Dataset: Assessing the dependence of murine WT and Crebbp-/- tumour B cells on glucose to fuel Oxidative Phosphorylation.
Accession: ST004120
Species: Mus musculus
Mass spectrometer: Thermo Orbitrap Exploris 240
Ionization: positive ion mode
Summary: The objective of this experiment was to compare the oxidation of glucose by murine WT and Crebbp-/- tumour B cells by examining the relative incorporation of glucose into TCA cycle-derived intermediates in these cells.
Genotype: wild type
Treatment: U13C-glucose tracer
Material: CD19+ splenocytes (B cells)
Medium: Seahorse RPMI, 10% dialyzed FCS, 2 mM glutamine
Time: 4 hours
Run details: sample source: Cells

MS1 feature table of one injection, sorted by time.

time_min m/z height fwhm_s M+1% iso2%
15.57 462.768 4.3e4 11 - -
15.57 682.665 4.2e4 8 - -
15.57 234.840 4.1e4 11 - -
15.57 498.726 4.0e4 8 - -
15.59 216.868 5.5e5 13 - -
15.59 382.796 2.4e5 13 - -
15.59 606.753 1.5e5 11 - -
15.59 314.788 1.5e5 9 - -
15.59 354.780 1.4e5 10 - -
15.59 398.770 1.4e5 10 - -
15.59 218.866 1.3e5 12 - -
15.59 460.770 1.1e5 9 - -
15.59 420.752 1.0e5 11 - -
15.59 482.752 9.9e4 12 - -
15.59 232.040 9.8e4 32 - -
15.59 360.814 8.4e4 12 - -
15.59 460.744 7.3e4 12 - -
15.59 276.832 6.4e4 10 - -
15.59 376.788 6.3e4 8 - -
15.59 560.727 6.2e4 8 - -
15.59 400.768 5.5e4 10 - -
15.59 260.858 5.5e4 11 - -
15.59 608.751 5.1e4 11 - -
15.59 542.690 5.1e4 12 - -
15.59 288.007 4.9e4 14 - -
15.59 592.777 4.5e4 14 - -
15.59 522.771 4.1e4 9 - -
15.59 706.710 4.0e4 10 - -
15.60 243.981 2.2e5 17 - -
15.60 300.812 1.6e5 13 - -
15.60 622.727 9.3e4 8 - -
15.60 344.840 8.5e4 17 - -
15.60 544.753 7.9e4 12 - -
15.60 744.666 7.6e4 9 40 58
15.60 666.692 7.4e4 11 33 46
15.60 660.683 7.1e4 8 - -
15.60 144.982 5.4e4 84 - -
15.60 250.843 4.8e4 14 - -
15.60 830.647 4.6e4 8 - -
15.60 368.820 4.3e4 18 - -
15.60 624.725 4.0e4 10 - -
15.60 806.666 4.0e4 6 - -
15.62 644.709 1.2e5 11 16 44
15.62 766.647 6.3e4 9 - -
15.62 630.733 4.9e4 14 - -
15.62 520.709 4.0e4 9 - -
15.62 438.753 4.0e4 14 - -
15.63 582.709 4.9e4 9 - -
15.65 422.177 7.7e4 30 - -
15.67 316.815 6.8e4 14 - -
15.68 196.878 3.9e4 7 - -
15.70 382.787 4.3e4 17 - -
15.72 300.841 1.3e5 19 - -
15.72 194.877 6.8e4 18 - -
15.72 422.780 5.6e4 14 - -
15.72 238.891 4.2e4 20 - -
15.73 228.196 2.3e5 144 - -
15.73 340.834 7.8e4 14 - -
15.73 434.830 4.8e4 12 - -
15.73 218.860 4.6e4 16 - -
15.73 496.831 4.5e4 10 - -
15.73 106.086 4.4e4 105 - -
15.77 234.869 1.2e5 21 - -
15.77 180.904 8.5e4 8 - -
15.77 406.806 6.5e4 13 - -
15.77 258.852 5.9e4 15 - -
15.77 222.917 5.7e4 20 - -
15.77 196.938 5.5e4 23 - -
15.77 366.813 4.0e4 17 - -
15.78 312.026 6.6e4 22 - -
15.80 250.892 5.5e5 15 - -
15.80 128.954 5.1e5 25 - -
15.80 290.884 3.8e5 10 - -
15.80 234.918 3.7e5 12 - -
15.80 274.910 2.2e5 9 - -
15.80 212.088 1.8e5 16 - -
15.80 168.946 1.8e5 28 - -
15.80 356.856 1.7e5 7 - -
15.80 334.874 1.3e5 15 - -
15.80 324.860 9.0e4 18 - -
15.80 340.882 8.1e4 4 - -
15.80 396.849 7.8e4 6 - -
15.80 412.823 7.6e4 11 - -
15.80 318.900 6.9e4 5 - -
15.80 242.878 6.9e4 15 - -
15.80 390.832 6.6e4 20 - -
15.80 252.890 4.9e4 10 - -
15.80 542.858 4.8e4 8 - -
15.80 500.869 4.4e4 17 - -
15.80 462.820 4.4e4 6 - -
15.80 440.838 4.3e4 16 - -
15.80 472.777 4.0e4 15 - -
15.80 502.839 4.0e4 6 - -
15.80 418.856 4.0e4 14 - -
15.81 228.007 7.3e4 29 - -
15.81 156.945 4.3e4 22 - -
15.83 272.033 4.6e4 33 - -
15.83 234.923 4.3e4 26 - -
15.85 194.085 6.8e5 31 - -
15.85 312.900 5.4e4 23 - -
15.85 710.078 4.1e4 11 - -
15.86 218.895 2.6e5 24 - -
15.86 284.867 1.8e5 25 - -
15.86 209.069 8.3e4 41 - -
15.88 180.964 6.3e4 53 - -
15.88 140.972 4.9e4 56 - -
15.90 180.904 8.5e4 6 - -
15.90 484.896 4.4e4 27 - -
15.90 175.133 4.4e4 16 - -
15.90 377.997 4.3e4 19 - -
15.91 178.903 1.6e5 27 - -
15.91 229.199 4.0e4 88 - -
15.93 139.018 2.2e5 35 - -
15.95 202.886 5.9e4 20 - -
15.95 206.102 4.2e4 128 - -
15.98 194.085 7.6e5 9 - -
15.98 461.139 1.6e5 35 - -
16.00 709.935 7.8e4 14 - -
16.03 215.094 9.9e4 38 - -
16.04 218.949 8.8e4 84 - -
16.06 212.088 2.6e5 19 - -
16.06 308.886 7.3e4 39 - -
16.06 244.191 7.2e4 135 - -
16.08 296.052 9.2e4 63 - -
16.08 374.858 7.0e4 4 - -
16.08 186.912 6.0e4 50 - -
16.08 362.023 4.6e4 35 - -
16.08 226.904 4.6e4 35 - -
16.14 128.954 3.7e5 12 - -
16.14 268.893 1.7e5 56 - -
16.16 186.944 4.6e4 50 - -
16.18 215.094 1.1e5 8 - -
16.18 395.999 5.3e4 58 - -
16.23 162.929 2.7e5 30 - -
16.23 164.930 9.8e4 59 - -
16.23 302.869 5.1e4 106 - -
16.24 327.008 6.3e4 136 - -
16.24 188.092 5.0e4 137 - -
16.27 142.948 7.7e4 83 - -
16.29 88.076 2.0e5 150 - -
16.31 118.086 6.4e5 239 - -
16.31 95.061 6.4e5 14 - -
16.32 202.922 3.2e5 122 - -
16.34 128.954 3.6e5 9 - -
16.36 162.929 2.5e5 8 - -
16.39 354.036 5.1e4 72 - -
16.42 406.691 2.2e5 119 - -
16.44 97.991 5.0e5 53 - -
16.49 238.898 5.0e4 92 - -
16.49 175.133 4.0e4 18 - -
16.51 122.006 4.0e4 48 - -
16.52 162.929 2.6e5 8 - -
16.54 296.926 1.1e5 141 - -
16.54 198.905 6.3e4 85 - -
16.54 212.052 5.0e4 61 - -
16.57 362.898 5.6e4 67 - -
16.59 139.018 3.1e5 39 - -
16.59 249.206 4.1e4 133 - -
16.62 339.621 1.0e5 87 - -
16.62 136.950 7.8e4 166 - -
16.64 709.792 5.4e4 12 - -
16.65 139.018 3.1e5 5 5 -
16.70 407.192 6.1e4 58 - -
16.70 450.011 4.3e4 76 - -
16.70 343.165 4.0e4 31 - -
16.72 96.957 2.3e5 169 - -
16.72 217.950 7.5e4 185 - -
16.74 139.018 3.1e5 8 - -
16.74 212.110 6.4e4 7 - -
16.75 212.088 3.2e5 25 - -
16.77 212.084 9.8e4 9 - -
16.77 198.124 6.7e4 189 - -
16.77 239.932 4.0e4 64 - -
16.79 215.094 1.6e5 57 - -
16.80 297.960 6.9e4 154 - -
16.84 600.284 1.3e5 200 - -
16.84 143.040 6.5e4 192 - -
16.85 263.146 5.5e4 119 - -
16.87 406.189 6.0e5 178 - -
16.87 511.733 1.3e5 91 45 -
16.87 212.052 5.9e4 18 - -
16.89 98.071 7.8e4 14 - -
16.89 100.078 6.9e4 17 - -
16.90 212.089 2.8e5 9 - -
16.90 212.139 4.2e4 8 - -
16.92 97.991 5.6e5 11 - -
16.92 219.983 5.3e4 165 - -
16.94 137.984 1.0e5 200 - -
16.94 175.133 5.1e4 17 - -
16.95 397.184 2.1e5 115 - -
16.95 502.728 8.3e4 79 - -
17.02 97.991 5.4e5 3 - -
17.04 212.088 3.3e5 15 - -
17.04 123.055 6.6e4 279 - -
17.04 212.137 5.8e4 18 - -
17.07 97.991 5.5e5 5 - -
17.07 190.107 2.0e5 89 - -
17.07 446.169 1.2e5 101 - -
17.07 374.903 9.0e4 161 - -
17.10 95.061 6.1e5 18 - -
17.10 292.142 8.3e4 49 - -
17.12 445.165 7.5e5 110 - -
17.12 582.273 9.0e4 154 - -
17.12 157.097 4.0e4 9 - -
17.14 162.929 2.0e5 4 - -
17.14 351.938 1.1e5 182 - -
17.14 445.666 4.0e4 48 - -
17.15 139.018 3.3e5 66 - -
17.15 175.133 4.6e4 10 - -
17.20 215.974 4.2e4 97 - -
17.22 447.161 7.1e4 97 - -
17.22 274.944 6.6e4 175 - -
17.23 97.991 5.9e5 13 - -
17.25 212.103 3.3e5 4 - -
17.25 212.090 2.9e5 12 - -
17.25 231.134 5.9e4 217 - -
17.25 503.230 3.9e4 42 - -
17.27 190.107 1.9e5 24 - -
17.27 315.159 1.9e5 136 - -
17.27 263.910 6.9e4 114 - -
17.35 175.133 4.7e4 18 - -
17.37 212.089 3.6e5 30 - -
17.37 656.253 2.4e5 86 34 -
17.40 172.116 2.2e5 135 - -
17.40 120.066 7.6e4 150 - -
17.43 273.960 1.2e5 178 - -
17.46 177.958 4.2e4 164 - -
17.48 397.686 8.2e4 116 - -
17.48 323.175 4.0e4 94 - -
17.50 212.100 4.6e5 30 - -
17.51 95.061 6.3e5 22 - -
17.51 195.088 1.3e5 182 - -
17.51 174.947 5.6e4 152 - -
17.51 155.990 4.7e4 166 - -
17.51 375.938 4.1e4 41 - -
17.53 710.078 4.0e4 6 - -
17.56 423.183 4.3e5 122 20 11
17.56 212.101 4.3e5 149 7 -
17.58 190.107 2.1e5 36 - -
17.58 382.201 1.4e5 109 - -
17.58 242.158 5.1e4 180 - -
17.61 97.991 5.9e5 26 - -
17.61 95.061 5.6e5 6 - -
17.61 102.055 2.6e5 240 - -
17.63 274.994 7.4e4 122 - -
17.65 175.133 4.5e4 5 - -
17.68 212.090 3.8e5 16 - -
17.68 256.984 5.9e4 87 - -
17.68 119.090 5.0e4 24 - -
17.70 212.114 4.8e4 20 - -
17.71 95.061 5.6e5 6 - -
17.71 257.968 5.1e4 61 - -
17.71 257.153 4.5e4 102 - -
17.71 270.148 4.1e4 82 - -
17.73 236.081 4.4e4 114 - -
17.73 100.078 3.9e4 9 - -
17.75 335.907 4.7e4 142 - -
17.76 144.066 4.7e4 200 - -
17.78 212.088 4.5e5 26 - -
17.78 304.937 7.9e4 173 - -
17.81 175.133 5.0e4 28 - -
17.81 212.114 4.2e4 13 - -
17.81 146.081 4.0e4 221 - -
17.83 215.094 1.8e5 43 - -
17.83 98.060 8.5e4 216 - -
17.86 212.137 6.4e4 30 - -
17.88 100.077 1.6e5 6 - -
17.91 253.133 5.9e4 20 - -
17.93 301.147 7.6e4 73 - -
17.93 212.052 5.4e4 34 - -
17.94 95.061 5.1e5 15 - -
17.96 97.991 5.8e5 15 - -
17.96 162.929 2.2e5 127 - -
18.01 291.640 2.8e5 237 - -
18.01 482.231 7.4e4 21 - -
18.01 179.990 4.2e4 123 - -
18.03 139.018 3.0e5 9 - -
18.04 174.001 7.7e4 120 - -
18.06 126.055 6.5e4 137 - -
18.06 250.042 6.3e4 93 - -
18.08 196.080 7.6e4 128 - -
18.11 97.991 6.1e5 9 - -
18.12 139.018 3.3e5 7 - -
18.12 407.192 4.2e4 31 - -
18.14 378.901 4.3e4 21 - -
18.16 175.133 4.7e4 14 - -
18.16 196.967 4.2e4 183 - -
18.19 212.083 1.1e5 9 - -
18.21 453.903 5.4e4 134 - -
18.24 212.077 5.2e4 8 - -
18.27 297.948 4.8e4 70 - -
18.29 215.094 2.0e5 83 - -
18.29 250.994 6.2e4 144 - -
18.29 311.945 4.7e4 40 - -
18.29 212.115 4.0e4 25 - -
18.30 102.055 2.8e5 32 - -
18.30 218.984 7.5e4 170 - -
18.32 119.040 1.4e5 188 - -
18.34 97.991 6.1e5 6 - -
18.35 213.095 4.0e5 193 - -
18.35 213.092 1.4e5 157 - -
18.35 123.040 1.2e5 199 - -
18.37 95.061 5.1e5 10 - -
18.37 139.018 3.0e5 5 6 -
18.39 197.017 1.1e5 167 - -
18.39 233.968 9.5e4 150 - -
18.40 98.071 9.0e4 10 - -
18.42 95.061 4.7e5 10 - -
18.42 212.110 6.6e4 9 - -
18.44 212.105 1.1e5 18 - -
18.45 212.137 6.6e4 46 - -
18.45 215.103 6.4e4 22 - -
18.45 578.274 4.5e4 40 - -
18.49 268.053 4.0e4 30 - -
18.50 214.099 4.2e5 104 - -
18.50 128.071 6.8e4 120 - -
18.52 97.991 6.3e5 5 - -
18.52 212.107 9.6e4 13 - -
18.52 281.921 4.5e4 58 - -
18.54 84.044 7.2e4 149 - -
18.54 212.053 5.5e4 6 - -
18.55 139.018 3.2e5 8 - -
18.55 175.133 5.3e4 15 - -
18.59 212.104 2.2e5 35 - -
18.59 170.925 6.3e4 72 - -
18.59 140.997 5.6e4 83 - -
18.60 198.001 1.1e5 164 - -
18.64 219.971 9.6e4 163 - -
18.65 95.061 4.4e5 5 - -
18.65 212.102 4.1e5 52 - -
18.65 375.926 4.8e4 40 - -
18.65 252.049 4.1e4 11 - -
18.67 212.090 3.8e5 5 - -
18.67 114.055 5.3e4 142 - -
18.69 139.018 3.3e5 11 6 -
18.69 212.078 6.5e4 6 - -
18.69 182.024 4.4e4 25 - -
18.70 212.089 3.6e5 36 - -
18.75 97.991 6.0e5 9 - -
18.75 126.055 7.0e4 46 - -
18.75 175.133 4.5e4 11 - -
18.79 346.982 6.1e4 167 - -
18.82 112.087 5.0e5 4 - -
18.82 139.018 3.1e5 5 - -
18.82 300.645 2.5e5 210 - -
18.82 175.133 4.5e4 4 - -
18.87 462.147 8.3e4 124 - -
18.89 130.933 6.6e4 131 - -
18.90 97.991 6.3e5 21 - -
18.90 112.087 4.7e5 9 - -
18.90 139.018 3.0e5 6 9 -
18.94 175.133 4.0e4 8 - -
18.95 254.064 4.1e4 19 - -
18.99 280.121 9.9e4 23 - -
18.99 171.959 9.0e4 139 - -
19.00 203.085 1.0e5 275 19 -
19.02 102.055 3.1e5 51 - -
19.02 85.076 4.3e4 15 - -
19.04 96.957 2.2e5 31 - -
19.04 236.897 1.1e5 185 - -
19.04 212.052 5.4e4 25 - -
19.05 291.069 2.1e5 160 - -
19.07 304.248 7.1e4 17 - -
19.07 275.091 4.4e4 70 - -
19.08 259.190 5.0e4 15 - -
19.08 141.091 4.1e4 9 - -
19.10 125.071 6.2e4 53 - -
19.10 259.169 5.2e4 16 - -
19.10 229.155 5.1e4 51 - -
19.10 252.049 4.8e4 17 - -
19.12 236.073 1.9e5 24 14 -
19.12 293.222 5.3e4 15 - -
19.12 264.159 5.1e4 14 - -
19.12 158.081 4.6e4 31 - -
19.12 176.092 4.4e4 21 - -
19.12 235.077 4.1e4 11 - -
19.13 290.035 2.2e5 184 - -
19.13 335.158 8.4e4 27 - -
19.13 656.253 5.7e4 10 - -
19.13 142.086 4.7e4 12 - -
19.13 274.057 4.1e4 23 - -
19.13 433.331 4.0e4 20 - -
19.13 172.097 4.0e4 19 - -
19.15 356.006 1.3e5 199 - -
19.15 284.197 6.1e4 18 - -
19.15 72.081 4.7e4 28 - -
19.16 193.095 1.6e5 212 - -
19.16 175.133 5.2e4 14 - -
19.16 395.999 5.1e4 18 - -
19.18 212.090 2.3e5 13 - -
19.18 339.621 7.7e4 20 - -
19.20 152.047 9.8e4 18 - -
19.20 545.999 6.9e4 23 - -
19.20 447.161 6.3e4 18 - -
19.20 200.201 4.4e4 16 - -
19.21 353.207 2.7e5 20 - -
19.21 406.222 2.6e5 20 22 -
19.21 370.234 1.7e5 21 24 -
19.21 408.368 1.5e5 21 - -
19.21 452.395 1.4e5 17 - -
